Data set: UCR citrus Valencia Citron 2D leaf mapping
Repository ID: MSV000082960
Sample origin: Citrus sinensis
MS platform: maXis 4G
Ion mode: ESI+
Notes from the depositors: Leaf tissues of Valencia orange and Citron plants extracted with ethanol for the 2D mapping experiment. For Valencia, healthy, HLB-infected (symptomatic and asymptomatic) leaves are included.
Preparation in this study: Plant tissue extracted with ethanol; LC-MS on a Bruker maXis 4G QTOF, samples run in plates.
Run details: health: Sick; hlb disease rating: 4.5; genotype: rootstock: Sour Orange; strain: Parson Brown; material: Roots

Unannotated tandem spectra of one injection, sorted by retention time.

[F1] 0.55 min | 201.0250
major:
171.043,176.972
moderate:
98.970,123.123,133.020,136.007,148.994,156.062,158.001,158.956,160.957,161.013,162.033,170.051,172.045,174.137,177.018,177.982,178.977,184.964,194.990,197.056

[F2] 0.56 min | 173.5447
major:
171.043
moderate:
90.902,97.029,107.018,128.025,131.999,150.016,151.991,153.030,162.039,172.040
minor:
85.026,127.038,149.978

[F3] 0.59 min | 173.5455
major:
171.043
moderate:
85.027,104.013,120.980,124.995,125.005,143.000,144.002,144.980,145.067,158.997,162.014,162.035,162.189
minor:
100.902,115.005,120.061,122.019,124.012,128.024,151.014,156.966

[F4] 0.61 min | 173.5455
major:
171.041
moderate:
88.005,97.001,104.006,118.999,119.017,130.009,131.936,133.016,137.031,140.985,149.987,150.017,153.034,157.039,162.042,169.049,170.046
minor:
86.960,129.024,157.004

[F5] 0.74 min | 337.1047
major:
337.110
moderate:
81.070,95.048,110.068,135.117,162.009,163.151,211.023,211.068,214.125,223.032,261.945,266.895,266.962,296.010,296.879,299.055,299.899,305.882,306.902,315.071,327.929

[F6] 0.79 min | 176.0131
major:
106.062,140.966,147.092,156.962,156.995,159.099,165.999,170.002,170.041,176.015
moderate:
115.059,130.967,144.099,152.998,158.006

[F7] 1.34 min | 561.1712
major:
188.071,205.098
moderate:
146.060,147.046,159.091,189.073,206.101
minor:
119.051,144.083

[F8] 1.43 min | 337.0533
major:
147.044,337.054
moderate:
119.049
minor:
85.103,106.932,121.108,127.038,175.039,176.075,177.072,199.048,203.056,215.012,217.143,229.023,230.991,258.080,262.157,278.058,281.009,294.917,301.047

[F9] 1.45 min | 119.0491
major:
119.049
moderate:
96.998

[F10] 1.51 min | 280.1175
major:
177.055,280.117
moderate:
85.031,131.050,132.967,145.027,164.078,167.024,170.068,186.055,193.000,193.045,198.985,205.079,220.055,233.055,235.092,260.066,267.005,267.067,270.999,278.056

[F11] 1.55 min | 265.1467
major:
145.028,177.055
moderate:
147.043,149.057,177.000,248.128
minor:
111.083,111.882,117.033,165.096,178.056,178.158

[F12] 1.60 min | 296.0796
major:
163.039,273.063
moderate:
98.976,105.034,143.001,164.043,201.007,203.022,237.031,255.058,264.062,273.028,282.068,291.040
minor:
110.976,156.027,170.024,179.021,255.025,274.048,293.044,296.079

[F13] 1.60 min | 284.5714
major:
163.040,273.068
moderate:
119.051,131.049,143.004,161.031,169.035,170.996,201.098,219.018,219.106,248.095,255.011,255.047,272.050,274.063,282.076
minor:
131.001,165.055,183.043,247.090,277.007

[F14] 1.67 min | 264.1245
major:
264.124
moderate:
204.066,205.072,219.088,220.095
minor:
91.970,176.071,177.016,177.056,177.079,179.059,194.137,195.055,204.030,219.033,234.953,237.025,239.897,239.927,244.095,246.109,249.098

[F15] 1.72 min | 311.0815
major:
105.033,279.064
moderate:
85.029,193.048,237.032,280.062,281.060,288.075,288.927,309.016,309.134
minor:
97.032,145.030,147.049,165.010,170.998,229.092,243.045,251.036,275.103,277.049,297.074

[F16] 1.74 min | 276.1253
major:
216.108,234.955,276.125
moderate:
115.042,149.061,188.070,200.068,202.086,203.178,205.061,221.188,223.195,229.088,230.091,230.123,235.064,240.949,246.105,252.961,261.088,274.065,274.081

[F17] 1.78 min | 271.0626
major:
91.054,264.061
moderate:
92.058,119.090,134.045,170.989,177.009,186.025,188.978,188.994,203.123,204.017,206.050,218.078,219.021,221.053,228.033,238.061,246.037,250.056,264.004,264.096

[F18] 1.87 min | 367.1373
major:
102.054,160.098,177.056,207.066,367.132
moderate:
147.045,149.060,165.106,178.053,187.039,202.018,203.076,208.067,217.018,225.025,250.071,261.113,263.121,320.148,326.066,339.076,365.131

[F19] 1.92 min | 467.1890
major:
289.055,467.188
moderate:
161.133
minor:
105.069,121.099,133.102,159.000,203.054,245.063,271.045,290.055,423.194

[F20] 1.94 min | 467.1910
major:
135.117,153.128,289.055,467.190
moderate:
93.070,121.102,133.048,134.057,136.122,154.130,171.139,290.055
minor:
146.060,161.134,171.121,186.099,259.084,267.168,350.072,446.318,465.105,465.327

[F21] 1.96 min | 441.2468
major:
441.247
moderate:
203.054,439.233
minor:
94.077,130.048,179.142,182.028,182.093,200.047,201.185,204.066,218.821,259.057,269.074,271.121,319.143,335.104,358.122,369.049,410.724,439.119,439.176

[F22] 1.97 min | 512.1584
major:
229.087
moderate:
175.039,230.089,391.139,392.142,512.161
minor:
187.041,281.079

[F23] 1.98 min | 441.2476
major:
203.057,441.244
moderate:
127.033,159.002,173.099,188.074,193.050,195.078,217.055,231.046,248.983,267.040,274.045,281.055,362.095,373.653,384.946,390.131,421.194,439.121,439.189,439.237

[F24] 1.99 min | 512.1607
major:
229.086
moderate:
175.039,230.091,251.067,259.095,281.075,391.136,392.139
minor:
187.039,265.080,325.105,509.178,512.163

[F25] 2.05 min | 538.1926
major:
134.060,207.067,281.081,538.188
moderate:
106.066,152.074,170.081,175.040,177.055,195.082,208.142,221.190,247.057,249.963,282.086,291.129,351.112,377.118,377.142,498.499,507.511,509.997

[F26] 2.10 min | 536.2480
major:
121.029,223.097,536.250
moderate:
121.065,152.108,161.133,175.041,181.047,192.042,207.067,208.065,224.096,259.095,265.065,271.063,281.071,299.094,304.152,355.121,367.139,385.169,534.193

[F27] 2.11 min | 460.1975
major:
147.044,457.242,460.198
moderate:
119.050,121.065,148.048,152.106,175.117,177.063,207.066,213.149,264.138,309.103,330.651,371.075,458.240
minor:
121.033,121.097,245.122,263.062,344.074,400.874

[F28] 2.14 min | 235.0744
major:
171.049,235.073
moderate:
79.056,98.975,105.069,127.039,127.083,129.054,133.066,151.112,166.055,175.159,186.113,197.055,201.008,205.044,213.970,219.023,220.041,221.047,224.011,230.097

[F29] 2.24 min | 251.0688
major:
251.068
moderate:
96.090,97.027,116.985,120.080,121.007,122.060,130.079,131.078,133.103,147.041,170.114,175.079,177.089,193.084,205.986,226.954,229.088,230.072,234.946,239.083,249.028

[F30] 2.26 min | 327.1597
major:
119.083,147.041,181.043,189.058,209.958,210.059,211.067,228.079,229.057,255.066,256.103,259.096,270.865,272.059,272.108,285.108,286.118,292.032,297.120,305.072,306.137,325.156

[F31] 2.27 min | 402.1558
major:
105.036,240.101
moderate:
91.035,106.034,118.069,139.040,147.048,161.052,179.116,196.093,207.068,237.130,260.042,265.065,268.090,288.146,329.688,330.919,333.017,348.378,362.917,387.006

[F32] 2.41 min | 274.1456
major:
229.084,256.135,274.149
moderate:
97.033,144.087,152.020,172.075,176.073,177.006,177.048,179.021,188.097,200.039,202.086,216.943,221.194,226.090,234.945,247.924,252.956,257.954,272.262

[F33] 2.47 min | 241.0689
major:
241.072
moderate:
105.030,106.036,123.079,131.015,131.050,136.062,159.122,175.948,183.082,187.038,189.049,197.065,201.053,205.160,210.064,217.001,220.753,221.045,226.081,227.026,229.041

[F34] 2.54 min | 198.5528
major:
148.029,174.973
moderate:
84.968,125.003,138.944,140.960,141.105,151.017,155.077,156.969,158.959,164.040,167.034,168.010,176.013,176.976,177.052,185.046,187.037,189.087,191.031,192.987

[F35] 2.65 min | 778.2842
major:
778.284
moderate:
138.094,153.090,177.042,214.920,245.028,255.019,341.190,359.145,377.157,378.190,390.136,420.062,455.224,459.178,528.211,535.211,577.736,605.252,649.246,650.247,713.248

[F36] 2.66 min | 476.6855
major:
130.066,444.690,445.193,476.687
moderate:
207.060,229.087,238.048,249.096,251.065,269.071,296.128,335.147,380.164,402.162,402.673,404.173,430.688,436.178,436.684,445.693,468.706,470.208

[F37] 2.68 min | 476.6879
major:
444.690,476.685
moderate:
130.066,445.189
minor:
209.163,231.099,251.069,257.098,296.114,333.141,380.162,380.668,395.656,402.171,409.167,416.194,435.677,436.173,436.674,437.680,445.690,469.701

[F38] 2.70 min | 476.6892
major:
444.690,476.688
moderate:
130.066,227.166,240.094,251.066,269.078,287.045,325.129,338.135,367.075,381.654,402.143,431.193,436.182,445.186,448.765,474.166
minor:
357.095,368.263,370.155,446.699

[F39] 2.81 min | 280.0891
major:
280.090
moderate:
83.049,97.033,109.029,176.983,219.020,236.032,237.030,251.078,254.049,269.076,272.064
minor:
85.029,103.040,111.044,119.038,195.020,200.987,218.969,240.101,252.100,255.044

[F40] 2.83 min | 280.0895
major:
280.093
moderate:
85.029,102.056,140.007,145.017,150.969,162.054,162.080,191.068,237.030,255.037,255.067,258.090,269.076,271.096,272.058,275.991,276.099
minor:
98.974,130.066,199.099,220.025

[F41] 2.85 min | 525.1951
major:
525.193
moderate:
207.071,265.081,267.098,523.199
minor:
147.042,161.116,177.054,177.989,203.186,208.074,245.061,275.163,275.924,289.050,305.090,331.256,373.152,427.180,446.808,451.124,509.201

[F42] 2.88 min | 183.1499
major:
156.138,183.152
moderate:
97.968,113.963,118.072,133.983,141.954,154.986,159.966
minor:
164.039

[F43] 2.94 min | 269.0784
major:
201.162,238.117,247.126,262.091
moderate:
81.070,118.027,118.948,121.027,145.094,147.121,163.108,164.058,173.131,177.089,189.047,192.058,193.055,205.041,232.073,236.095,253.154,259.140

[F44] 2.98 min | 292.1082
major:
221.046,292.110
moderate:
142.043,157.074,175.054,205.048,219.173,222.029,233.098,242.045,245.107,251.070,269.072,275.086,280.095
minor:
157.053,167.028,216.101,218.099,219.020,266.995,286.014

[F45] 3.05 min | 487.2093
major:
487.209
moderate:
175.028,183.073,189.056,210.087,211.041,219.175,245.119,259.098,260.104,273.053,293.171,335.125,353.166,370.101,395.203,411.189,419.139,428.164,464.881,472.144,485.228

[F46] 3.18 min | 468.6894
major:
468.689
moderate:
130.066,170.064,271.048,289.058,304.081,451.672,460.178,466.137,467.134
minor:
215.057,243.052,288.052,296.125,305.090,362.654,381.156,389.182,395.651,404.665,405.156,455.191

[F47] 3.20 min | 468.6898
major:
468.689
moderate:
130.065,289.057,304.077,454.694,460.174,466.135
minor:
177.055,203.071,232.108,238.113,240.191,300.120,305.060,305.087,381.165,417.180,420.148,455.198,460.670,466.085,467.119

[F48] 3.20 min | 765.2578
major:
701.216,702.216
moderate:
177.058,229.085,421.199,439.215,457.235,465.196,483.208,493.158,501.218,502.216,519.172,519.227,563.160,581.173,589.212,703.221,719.222,724.225,742.247,762.290

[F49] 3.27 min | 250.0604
major:
250.061
moderate:
86.031,127.038,135.081,144.042,145.049,146.054,155.000,172.059,177.048,184.971,193.051,195.060,198.914,208.061,209.047,216.975,230.109,235.055,236.039,238.119,241.053

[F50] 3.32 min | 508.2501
major:
235.121,508.249
moderate:
129.071,130.064,147.046,161.128,187.046,195.081,207.073,221.191,234.100,251.067,256.067,262.153,281.079,282.151,299.085,409.159,428.710,440.168,499.239,505.201

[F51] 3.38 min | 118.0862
major:
118.086
moderate:
117.050,118.061
minor:
116.965

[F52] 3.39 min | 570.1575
major:
226.052,404.094,552.152
moderate:
147.044,148.048,177.036,185.094,208.068,227.059,230.088,232.045,275.057,306.081,311.945,314.140,329.062,345.235,405.098,406.093,547.537,553.148,570.149

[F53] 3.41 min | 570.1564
major:
226.053,314.136,404.095,405.093,552.142
moderate:
131.051,132.059,147.040,149.062,172.024,177.033,180.053,207.068,231.045,233.067,275.050,312.125,406.092,409.150,485.772,553.152,554.178

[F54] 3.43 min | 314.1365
major:
149.060,314.138
moderate:
85.068,95.053,129.069,157.064,183.076,184.089,199.111,200.115,204.940,225.030,238.125,248.049,257.079,263.084,263.132,266.944,270.915,272.109,282.061,312.153

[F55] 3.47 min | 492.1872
major:
188.070,244.134
moderate:
145.064,177.056,203.177,229.086,237.100,245.136,251.067,265.085,267.096,288.171,294.189,296.063,299.005,329.136,331.135,397.059,423.049,450.197,469.042,492.187

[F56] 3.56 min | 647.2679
major:
647.263
moderate:
176.069,205.086,235.122,264.330,337.099,354.658,355.159,376.673,377.170,378.181,405.204,421.241,465.216,481.258,497.249,525.242,543.254,567.282,569.229,629.266,630.250

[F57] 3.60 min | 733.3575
major:
354.656,376.669,377.171,692.337,714.382,733.355
moderate:
169.134,197.129,340.660,355.159,367.661,377.674,500.251,518.263,664.345,665.351,693.340,696.371,708.306,708.368,715.384,716.385

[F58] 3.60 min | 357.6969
major:
136.076,308.161
moderate:
134.064,135.114,148.051,153.101,160.085,169.141,196.106,197.128,198.123,226.154,235.140,285.158,294.172,299.152,315.085,322.137,326.097,338.168,339.383,355.187

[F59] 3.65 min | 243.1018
major:
131.049,189.055,243.099
moderate:
121.028,145.065,155.055,157.018,173.087,173.946,176.045,181.040,185.057,187.035,189.015,195.043,200.002,200.078,201.052,211.076,214.069,225.143,229.091

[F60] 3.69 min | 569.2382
major:
313.068,465.228,466.223,569.241
moderate:
229.095,289.115,318.127,337.101,405.188,405.231,406.212,425.232,428.133,466.297,470.214,507.239,508.170,508.230,518.709,557.221,558.224,566.240
